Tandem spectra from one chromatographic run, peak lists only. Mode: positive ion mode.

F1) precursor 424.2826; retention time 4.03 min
│ m/e │ intensity │
│ 81.0320 │ 36 │
│ 85.0841 │ 31 │
│ 89.0588 │ 23 │
│ 117.0908 │ 41 │
│ 118.0883 │ 23 │
│ 174.0869 │ 31 │
│ 175.1308 │ 61 │
│ 198.1223 │ 30 │
│ 213.1618 │ 35 │
│ 215.1271 │ 45 │
│ 215.1711 │ 28 │
│ 221.1444 │ 27 │
│ 249.1829 │ 29 │
│ 261.9892 │ 27 │
│ 265.1568 │ 23 │
│ 282.1826 │ 41 │
│ 283.1791 │ 27 │
│ 299.0668 │ 24 │
│ 308.1990 │ 31 │
│ 334.2738 │ 37 │
│ 353.0886 │ 27 │
│ 358.1424 │ 24 │
│ 361.2444 │ 29 │
│ 389.2611 │ 27 │
│ 404.2678 │ 30 │
│ 406.2710 │ 72 │
│ 422.2649 │ 54 │
│ 424.2842 │ 999 │

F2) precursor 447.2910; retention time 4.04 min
│ m/e │ intensity │
│ 128.0689 │ 138 │
│ 161.1319 │ 52 │
│ 213.1580 │ 43 │
│ 221.1323 │ 41 │
│ 271.2046 │ 113 │
│ 273.2165 │ 105 │
│ 385.0911 │ 45 │
│ 385.1296 │ 40 │
│ 403.1458 │ 47 │
│ 428.3149 │ 999 │
│ 429.3196 │ 316 │
│ 430.3321 │ 150 │
│ 431.3315 │ 63 │
│ 445.2800 │ 48 │
│ 447.2924 │ 976 │

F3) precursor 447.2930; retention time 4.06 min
│ m/e │ intensity │
│ 128.0690 │ 57 │
│ 161.1321 │ 42 │
│ 193.0493 │ 57 │
│ 428.2676 │ 43 │
│ 428.3151 │ 876 │
│ 429.3171 │ 330 │
│ 430.3356 │ 95 │
│ 431.3286 │ 54 │
│ 447.2936 │ 999 │

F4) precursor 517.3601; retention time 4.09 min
│ m/e │ intensity │
│ 122.0640 │ 29 │
│ 129.1006 │ 31 │
│ 130.0864 │ 38 │
│ 133.0855 │ 87 │
│ 135.1156 │ 33 │
│ 142.9397 │ 59 │
│ 143.1417 │ 28 │
│ 147.1147 │ 86 │
│ 149.1326 │ 37 │
│ 155.0991 │ 29 │
│ 171.1143 │ 37 │
│ 183.1179 │ 31 │
│ 199.1467 │ 37 │
│ 201.1672 │ 37 │
│ 205.1518 │ 31 │
│ 253.1958 │ 66 │
│ 309.2546 │ 39 │
│ 336.2399 │ 54 │
│ 338.2591 │ 37 │
│ 339.2014 │ 32 │
│ 355.2616 │ 43 │
│ 398.9901 │ 35 │
│ 454.3346 │ 36 │
│ 469.2404 │ 42 │
│ 485.3485 │ 34 │
│ 514.2224 │ 37 │
│ 515.2578 │ 31 │
│ 517.3605 │ 999 │

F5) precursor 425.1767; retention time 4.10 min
│ m/e │ intensity │
│ 87.0419 │ 95 │
│ 99.0770 │ 108 │
│ 102.0664 │ 115 │
│ 117.0873 │ 345 │
│ 137.0974 │ 129 │
│ 175.1277 │ 135 │
│ 176.9996 │ 112 │
│ 194.1128 │ 122 │
│ 206.1635 │ 118 │
│ 207.0446 │ 105 │
│ 233.1720 │ 179 │
│ 258.1335 │ 95 │
│ 287.0038 │ 95 │
│ 293.2240 │ 98 │
│ 305.0482 │ 112 │
│ 347.2701 │ 115 │
│ 348.2358 │ 200 │
│ 363.1766 │ 91 │
│ 364.2661 │ 176 │
│ 365.1571 │ 146 │
│ 367.1381 │ 98 │
│ 369.2393 │ 91 │
│ 388.2734 │ 139 │
│ 393.7661 │ 91 │
│ 406.2721 │ 335 │
│ 413.9551 │ 95 │
│ 423.1874 │ 159 │
│ 425.1780 │ 999 │

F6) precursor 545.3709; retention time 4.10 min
│ m/e │ intensity │
│ 87.0400 │ 571 │
│ 89.0582 │ 583 │
│ 102.0659 │ 619 │
│ 117.0932 │ 607 │
│ 137.0523 │ 381 │
│ 155.0952 │ 785 │
│ 158.0580 │ 392 │
│ 175.1202 │ 476 │
│ 177.1174 │ 369 │
│ 199.1311 │ 999 │
│ 202.1683 │ 666 │
│ 222.1300 │ 464 │
│ 226.1080 │ 559 │
│ 242.0738 │ 392 │
│ 272.1090 │ 381 │
│ 277.2029 │ 440 │
│ 325.2770 │ 440 │
│ 347.8563 │ 440 │
│ 393.6552 │ 559 │
│ 447.2399 │ 404 │
│ 482.4812 │ 392 │
│ 507.3093 │ 428 │
│ 508.3132 │ 381 │
│ 527.2158 │ 559 │
│ 542.3498 │ 642 │
│ 543.2545 │ 428 │
│ 543.2999 │ 500 │
│ 543.3471 │ 631 │

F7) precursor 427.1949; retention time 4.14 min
│ m/e │ intensity │
│ 80.0550 │ 55 │
│ 86.0851 │ 55 │
│ 95.0461 │ 55 │
│ 119.0686 │ 61 │
│ 121.0814 │ 55 │
│ 148.9742 │ 55 │
│ 156.0861 │ 57 │
│ 159.1128 │ 80 │
│ 165.0983 │ 59 │
│ 195.1302 │ 61 │
│ 198.1575 │ 61 │
│ 229.1603 │ 84 │
│ 245.1554 │ 63 │
│ 257.0609 │ 63 │
│ 318.1183 │ 72 │
│ 359.7702 │ 69 │
│ 362.2785 │ 57 │
│ 373.2357 │ 67 │
│ 407.2789 │ 97 │
│ 408.2834 │ 74 │
│ 408.6907 │ 71 │
│ 411.1419 │ 65 │
│ 424.2877 │ 789 │
│ 424.3824 │ 65 │
│ 425.1769 │ 133 │
│ 425.2138 │ 107 │
│ 425.2851 │ 999 │
│ 427.1923 │ 265 │

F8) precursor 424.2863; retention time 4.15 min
│ m/e │ intensity │
│ 117.0865 │ 18 │
│ 119.0827 │ 24 │
│ 130.0602 │ 28 │
│ 144.0809 │ 52 │
│ 158.0910 │ 26 │
│ 165.1256 │ 25 │
│ 170.1000 │ 24 │
│ 191.1096 │ 19 │
│ 243.1704 │ 17 │
│ 278.1327 │ 22 │
│ 285.1634 │ 25 │
│ 291.1860 │ 21 │
│ 295.2213 │ 29 │
│ 301.0414 │ 18 │
│ 308.1988 │ 39 │
│ 310.2471 │ 18 │
│ 328.1135 │ 23 │
│ 351.2309 │ 18 │
│ 363.2438 │ 19 │
│ 367.1595 │ 20 │
│ 378.2705 │ 36 │
│ 384.0953 │ 24 │
│ 406.2727 │ 175 │
│ 407.2745 │ 57 │
│ 408.1896 │ 18 │
│ 408.2563 │ 22 │
│ 422.2777 │ 23 │
│ 424.2834 │ 999 │

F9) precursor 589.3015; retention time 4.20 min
│ m/e │ intensity │
│ 177.1108 │ 97 │
│ 271.1372 │ 101 │
│ 289.1489 │ 84 │
│ 299.1425 │ 295 │
│ 300.1445 │ 200 │
│ 318.1629 │ 89 │
│ 333.1829 │ 204 │
│ 333.6585 │ 84 │
│ 334.1902 │ 78 │
│ 346.1870 │ 402 │
│ 347.1871 │ 80 │
│ 348.2031 │ 150 │
│ 357.1737 │ 93 │
│ 392.1724 │ 86 │
│ 405.2055 │ 93 │
│ 406.2094 │ 159 │
│ 421.2354 │ 187 │
│ 426.7311 │ 93 │
│ 427.2192 │ 113 │
│ 462.2029 │ 84 │
│ 464.2170 │ 315 │
│ 465.2260 │ 451 │
│ 466.2349 │ 999 │
│ 467.2423 │ 165 │
│ 586.2689 │ 84 │
│ 587.3144 │ 113 │
│ 587.3542 │ 169 │
│ 589.3042 │ 993 │

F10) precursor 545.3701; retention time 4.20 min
│ m/e │ intensity │
│ 80.0548 │ 82 │
│ 89.0593 │ 69 │
│ 93.0672 │ 69 │
│ 125.0984 │ 76 │
│ 147.1136 │ 88 │
│ 153.0529 │ 74 │
│ 182.0764 │ 74 │
│ 184.1149 │ 72 │
│ 203.1822 │ 65 │
│ 217.1028 │ 61 │
│ 224.1193 │ 74 │
│ 271.1324 │ 65 │
│ 272.8040 │ 69 │
│ 296.1826 │ 129 │
│ 299.1768 │ 182 │
│ 331.1803 │ 86 │
│ 340.1655 │ 65 │
│ 358.7266 │ 74 │
│ 363.1762 │ 61 │
│ 367.2175 │ 65 │
│ 405.2198 │ 65 │
│ 457.7688 │ 80 │
│ 467.2827 │ 61 │
│ 510.3682 │ 69 │
│ 542.1995 │ 61 │
│ 543.2001 │ 65 │
│ 543.2728 │ 82 │
│ 545.3710 │ 999 │

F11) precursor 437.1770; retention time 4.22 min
│ m/e │ intensity │
│ 95.0886 │ 106 │
│ 99.0787 │ 136 │
│ 133.1017 │ 73 │
│ 142.0765 │ 123 │
│ 149.1329 │ 148 │
│ 157.1016 │ 134 │
│ 159.1170 │ 98 │
│ 160.1174 │ 71 │
│ 164.1568 │ 67 │
│ 171.1166 │ 69 │
│ 175.1084 │ 254 │
│ 176.1225 │ 67 │
│ 212.1470 │ 75 │
│ 235.1335 │ 463 │
│ 251.1766 │ 67 │
│ 295.1621 │ 71 │
│ 307.2063 │ 88 │
│ 327.2401 │ 67 │
│ 354.2180 │ 69 │
│ 362.3059 │ 81 │
│ 377.1571 │ 317 │
│ 378.1619 │ 98 │
│ 379.2098 │ 94 │
│ 381.2722 │ 90 │
│ 395.1158 │ 71 │
│ 399.2911 │ 346 │
│ 435.2806 │ 106 │
│ 437.1785 │ 999 │

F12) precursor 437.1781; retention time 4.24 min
│ m/e │ intensity │
│ 131.0807 │ 29 │
│ 137.9050 │ 34 │
│ 145.0980 │ 37 │
│ 167.0669 │ 27 │
│ 175.1050 │ 27 │
│ 213.1620 │ 26 │
│ 235.1330 │ 165 │
│ 237.1431 │ 39 │
│ 268.0988 │ 30 │
│ 269.1880 │ 27 │
│ 273.0462 │ 29 │
│ 295.1555 │ 57 │
│ 317.1376 │ 69 │
│ 357.2432 │ 29 │
│ 363.2642 │ 30 │
│ 366.2921 │ 26 │
│ 377.1143 │ 31 │
│ 377.1547 │ 167 │
│ 378.1582 │ 36 │
│ 381.2813 │ 33 │
│ 383.2595 │ 37 │
│ 393.2374 │ 27 │
│ 399.2891 │ 104 │
│ 400.2985 │ 48 │
│ 402.3060 │ 33 │
│ 417.2944 │ 45 │
│ 435.2848 │ 29 │
│ 437.1778 │ 999 │

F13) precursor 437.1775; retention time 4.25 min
│ m/e │ intensity │
│ 113.0929 │ 49 │
│ 119.0826 │ 47 │
│ 135.1130 │ 50 │
│ 153.1277 │ 34 │
│ 157.1026 │ 57 │
│ 169.1755 │ 37 │
│ 175.1075 │ 94 │
│ 195.1142 │ 43 │
│ 233.1260 │ 34 │
│ 235.1285 │ 71 │
│ 236.1424 │ 60 │
│ 317.1293 │ 74 │
│ 356.2643 │ 42 │
│ 359.1707 │ 41 │
│ 377.1539 │ 245 │
│ 383.2841 │ 39 │
│ 384.2967 │ 47 │
│ 385.3237 │ 44 │
│ 392.1056 │ 36 │
│ 399.2935 │ 88 │
│ 400.2914 │ 39 │
│ 401.3040 │ 135 │
│ 414.1733 │ 36 │
│ 417.2860 │ 58 │
│ 417.3460 │ 37 │
│ 435.2498 │ 51 │
│ 435.2865 │ 39 │
│ 437.1783 │ 999 │

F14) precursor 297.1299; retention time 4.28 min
│ m/e │ intensity │
│ 79.0520 │ 48 │
│ 95.0809 │ 106 │
│ 105.0729 │ 53 │
│ 106.0649 │ 42 │
│ 115.0319 │ 42 │
│ 136.0589 │ 32 │
│ 159.1170 │ 48 │
│ 169.0611 │ 48 │
│ 171.1328 │ 41 │
│ 177.0825 │ 32 │
│ 181.0496 │ 51 │
│ 194.0887 │ 36 │
│ 209.1400 │ 42 │
│ 215.1270 │ 38 │
│ 217.1664 │ 68 │
│ 224.1251 │ 33 │
│ 235.1271 │ 107 │
│ 236.1372 │ 53 │
│ 237.1039 │ 107 │
│ 237.1546 │ 47 │
│ 241.2043 │ 41 │
│ 252.8955 │ 65 │
│ 271.1739 │ 35 │
│ 280.1304 │ 41 │
│ 293.1432 │ 35 │
│ 293.1754 │ 57 │
│ 295.2147 │ 35 │
│ 297.1312 │ 999 │

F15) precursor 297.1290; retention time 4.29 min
│ m/e │ intensity │
│ 81.0714 │ 51 │
│ 95.0837 │ 115 │
│ 115.0501 │ 51 │
│ 133.0987 │ 61 │
│ 135.1119 │ 55 │
│ 137.0570 │ 69 │
│ 155.1086 │ 61 │
│ 171.0075 │ 83 │
│ 171.0295 │ 51 │
│ 173.1366 │ 57 │
│ 175.1085 │ 42 │
│ 181.1290 │ 67 │
│ 213.1528 │ 79 │
│ 226.0976 │ 61 │
│ 237.1053 │ 119 │
│ 237.1455 │ 51 │
│ 242.1851 │ 65 │
│ 243.1938 │ 42 │
│ 244.1042 │ 63 │
│ 245.1077 │ 53 │
│ 252.1714 │ 47 │
│ 266.1326 │ 61 │
│ 267.1262 │ 49 │
│ 271.9238 │ 51 │
│ 279.2211 │ 77 │
│ 291.1393 │ 49 │
│ 295.1573 │ 133 │
│ 297.1308 │ 999 │

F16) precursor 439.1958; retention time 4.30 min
│ m/e │ intensity │
│ 112.0829 │ 50 │
│ 119.0885 │ 56 │
│ 133.0654 │ 44 │
│ 142.0927 │ 47 │
│ 161.1354 │ 101 │
│ 169.0928 │ 64 │
│ 192.8885 │ 44 │
│ 193.1231 │ 51 │
│ 207.1245 │ 67 │
│ 223.1797 │ 48 │
│ 243.1694 │ 45 │
│ 256.2138 │ 51 │
│ 299.1648 │ 56 │
│ 309.1877 │ 50 │
│ 319.1517 │ 156 │
│ 343.1611 │ 45 │
│ 345.6902 │ 68 │
│ 357.7678 │ 47 │
│ 365.2744 │ 67 │
│ 374.1960 │ 61 │
│ 379.1709 │ 238 │
│ 380.1752 │ 62 │
│ 389.2702 │ 61 │
│ 396.1370 │ 54 │
│ 401.2914 │ 51 │
│ 421.2804 │ 61 │
│ 437.1777 │ 117 │
│ 439.1934 │ 999 │

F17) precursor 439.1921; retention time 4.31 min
│ m/e │ intensity │
│ 81.0703 │ 126 │
│ 117.0670 │ 92 │
│ 131.1040 │ 59 │
│ 133.1014 │ 67 │
│ 146.0637 │ 67 │
│ 157.0962 │ 107 │
│ 158.0847 │ 71 │
│ 177.1230 │ 75 │
│ 179.1456 │ 59 │
│ 237.1578 │ 61 │
│ 239.1661 │ 65 │
│ 260.1982 │ 63 │
│ 273.0409 │ 61 │
│ 299.2526 │ 63 │
│ 308.0950 │ 73 │
│ 315.1737 │ 63 │
│ 319.1502 │ 193 │
│ 320.1490 │ 122 │
│ 321.1649 │ 73 │
│ 379.1716 │ 254 │
│ 379.2026 │ 78 │
│ 399.1638 │ 67 │
│ 415.1382 │ 65 │
│ 436.2311 │ 67 │
│ 436.6877 │ 59 │
│ 437.1759 │ 164 │
│ 437.2438 │ 65 │
│ 439.1952 │ 999 │

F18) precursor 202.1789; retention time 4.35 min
│ m/e │ intensity │
│ 90.0570 │ 95 │
│ 105.0920 │ 140 │
│ 156.1500 │ 72 │
│ 156.1732 │ 127 │
│ 159.1089 │ 111 │
│ 174.1830 │ 682 │
│ 184.1683 │ 320 │
│ 202.1803 │ 999 │

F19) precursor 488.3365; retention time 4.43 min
│ m/e │ intensity │
│ 121.0644 │ 19 │
│ 147.0793 │ 19 │
│ 161.0954 │ 25 │
│ 161.1297 │ 102 │
│ 271.2045 │ 140 │
│ 272.2068 │ 28 │
│ 381.2763 │ 80 │
│ 382.2817 │ 53 │
│ 383.2868 │ 20 │
│ 410.3070 │ 127 │
│ 411.3078 │ 37 │
│ 428.3150 │ 445 │
│ 429.3203 │ 105 │
│ 430.3288 │ 57 │
│ 470.3279 │ 49 │
│ 471.3251 │ 28 │
│ 488.3369 │ 999 │

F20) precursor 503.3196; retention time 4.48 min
│ m/e │ intensity │
│ 79.0514 │ 116 │
│ 109.0614 │ 104 │
│ 116.0701 │ 199 │
│ 136.1075 │ 95 │
│ 145.1007 │ 125 │
│ 147.1166 │ 127 │
│ 151.1055 │ 101 │
│ 157.0672 │ 98 │
│ 175.1147 │ 101 │
│ 184.0584 │ 127 │
│ 232.1033 │ 95 │
│ 241.0852 │ 95 │
│ 261.1566 │ 98 │
│ 281.1152 │ 101 │
│ 295.1449 │ 101 │
│ 321.1639 │ 175 │
│ 323.2009 │ 95 │
│ 375.1550 │ 101 │
│ 385.0956 │ 98 │
│ 388.2793 │ 92 │
│ 409.2745 │ 136 │
│ 439.4300 │ 104 │
│ 457.1714 │ 95 │
│ 470.1678 │ 116 │
│ 500.2333 │ 181 │
│ 500.3025 │ 246 │
│ 501.3422 │ 107 │
│ 503.3222 │ 999 │

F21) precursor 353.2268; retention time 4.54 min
│ m/e │ intensity │
│ 91.0523 │ 109 │
│ 119.0885 │ 84 │
│ 123.0403 │ 68 │
│ 129.1011 │ 115 │
│ 133.0663 │ 118 │
│ 135.1183 │ 56 │
│ 159.1144 │ 121 │
│ 171.1304 │ 56 │
│ 181.1213 │ 75 │
│ 185.0238 │ 72 │
│ 227.2900 │ 106 │
│ 229.0856 │ 56 │
│ 245.1814 │ 81 │
│ 246.9239 │ 75 │
│ 253.1234 │ 106 │
│ 259.2027 │ 81 │
│ 270.1121 │ 56 │
│ 274.2220 │ 75 │
│ 281.1068 │ 125 │
│ 303.1141 │ 68 │
│ 309.1623 │ 68 │
│ 309.2293 │ 62 │
│ 309.8793 │ 96 │
│ 315.1441 │ 56 │
│ 321.0529 │ 65 │
│ 335.2181 │ 65 │
│ 337.2705 │ 68 │
│ 353.2308 │ 999 │

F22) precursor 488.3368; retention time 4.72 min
│ m/e │ intensity │
│ 133.0862 │ 101 │
│ 161.0906 │ 120 │
│ 161.1298 │ 174 │
│ 189.1632 │ 94 │
│ 193.0517 │ 106 │
│ 212.1066 │ 91 │
│ 213.1636 │ 138 │
│ 243.1866 │ 113 │
│ 255.2086 │ 106 │
│ 259.0791 │ 96 │
│ 271.2055 │ 230 │
│ 273.2167 │ 98 │
│ 274.2228 │ 120 │
│ 319.2335 │ 89 │
│ 353.2335 │ 110 │
│ 381.2784 │ 136 │
│ 383.2991 │ 89 │
│ 410.3095 │ 120 │
│ 412.3269 │ 87 │
│ 428.3105 │ 333 │
│ 429.3411 │ 150 │
│ 429.9108 │ 122 │
│ 430.3369 │ 328 │
│ 472.3362 │ 94 │
│ 473.1670 │ 89 │
│ 485.3042 │ 98 │
│ 486.2880 │ 89 │
│ 488.3377 │ 999 │

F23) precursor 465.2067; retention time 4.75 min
│ m/e │ intensity │
│ 107.0843 │ 89 │
│ 119.0851 │ 149 │
│ 129.0736 │ 83 │
│ 133.0804 │ 81 │
│ 142.1254 │ 89 │
│ 147.1221 │ 116 │
│ 158.0900 │ 91 │
│ 161.1345 │ 170 │
│ 181.0538 │ 86 │
│ 187.1468 │ 91 │
│ 199.1332 │ 86 │
│ 219.0795 │ 99 │
│ 243.1678 │ 83 │
│ 316.1846 │ 83 │
│ 325.2021 │ 126 │
│ 328.2065 │ 76 │
│ 351.1270 │ 94 │
│ 365.2761 │ 76 │
│ 369.2778 │ 76 │
│ 387.2585 │ 89 │
│ 393.2387 │ 76 │
│ 409.1660 │ 111 │
│ 429.2353 │ 131 │
│ 431.2250 │ 81 │
│ 434.7711 │ 104 │
│ 447.3050 │ 106 │
│ 462.3136 │ 104 │
│ 465.2101 │ 999 │

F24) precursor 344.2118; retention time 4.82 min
│ m/e │ intensity │
│ 120.0414 │ 37 │
│ 131.0471 │ 40 │
│ 132.0776 │ 34 │
│ 142.8389 │ 58 │
│ 146.0529 │ 38 │
│ 158.0959 │ 44 │
│ 160.0662 │ 40 │
│ 161.0676 │ 57 │
│ 170.0635 │ 60 │
│ 170.0893 │ 41 │
│ 182.0887 │ 37 │
│ 196.1736 │ 38 │
│ 199.0867 │ 49 │
│ 206.0618 │ 38 │
│ 206.0793 │ 41 │
│ 213.9693 │ 34 │
│ 219.0738 │ 135 │
│ 242.1522 │ 37 │
│ 256.0698 │ 38 │
│ 267.1889 │ 42 │
│ 274.2391 │ 37 │
│ 282.1485 │ 36 │
│ 284.1964 │ 93 │
│ 285.1963 │ 243 │
│ 286.2008 │ 78 │
│ 310.1762 │ 42 │
│ 338.2057 │ 41 │
│ 344.2104 │ 999 │

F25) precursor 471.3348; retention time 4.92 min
│ m/e │ intensity │
│ 133.0842 │ 48 │
│ 171.1364 │ 999 │
│ 172.1413 │ 106 │
│ 453.3039 │ 159 │
│ 469.2913 │ 60 │
│ 471.3338 │ 46 │

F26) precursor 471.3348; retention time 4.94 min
│ m/e │ intensity │
│ 171.1367 │ 999 │
│ 172.1396 │ 93 │
│ 453.3073 │ 100 │
│ 469.2026 │ 48 │

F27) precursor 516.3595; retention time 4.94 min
│ m/e │ intensity │
│ 89.0580 │ 49 │
│ 133.0848 │ 59 │
│ 171.1359 │ 999 │
│ 172.1395 │ 112 │
│ 497.3321 │ 226 │
│ 498.3370 │ 40 │
│ 514.3594 │ 232 │

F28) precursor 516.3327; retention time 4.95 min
│ m/e │ intensity │
│ 89.0578 │ 42 │
│ 133.0847 │ 41 │
│ 171.1365 │ 999 │
│ 172.1410 │ 95 │
│ 497.3317 │ 265 │
│ 498.3327 │ 62 │
│ 514.3580 │ 293 │
│ 516.3347 │ 94 │

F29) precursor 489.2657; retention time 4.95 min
│ m/e │ intensity │
│ 84.0768 │ 32 │
│ 90.0471 │ 40 │
│ 119.0864 │ 35 │
│ 121.0970 │ 66 │
│ 135.0766 │ 39 │
│ 171.1381 │ 33 │
│ 181.1377 │ 33 │
│ 187.1479 │ 49 │
│ 195.1334 │ 36 │
│ 207.1846 │ 34 │
│ 235.1476 │ 50 │
│ 248.0951 │ 37 │
│ 268.1388 │ 34 │
│ 287.0486 │ 34 │
│ 304.1903 │ 35 │
│ 319.1351 │ 36 │
│ 329.1721 │ 34 │
│ 357.2693 │ 36 │
│ 363.1693 │ 46 │
│ 377.3717 │ 32 │
│ 400.3318 │ 39 │
│ 424.0153 │ 33 │
│ 431.2559 │ 34 │
│ 471.2135 │ 36 │
│ 473.0308 │ 40 │
│ 486.3624 │ 60 │
│ 487.3579 │ 40 │
│ 489.2697 │ 999 │

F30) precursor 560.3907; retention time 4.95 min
│ m/e │ intensity │
│ 89.0580 │ 42 │
│ 133.0838 │ 47 │
│ 171.1365 │ 999 │
│ 172.1394 │ 127 │
│ 541.3588 │ 189 │
│ 542.3612 │ 41 │
│ 558.3829 │ 331 │

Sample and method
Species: Homo sapiens
MS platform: maXis
Study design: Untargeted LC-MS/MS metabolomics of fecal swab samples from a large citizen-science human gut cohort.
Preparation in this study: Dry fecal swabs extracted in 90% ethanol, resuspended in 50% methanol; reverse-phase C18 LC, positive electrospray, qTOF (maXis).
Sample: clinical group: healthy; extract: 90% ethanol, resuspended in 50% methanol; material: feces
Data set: AmericanGut3K dataset
Keywords: Fecal
Accession: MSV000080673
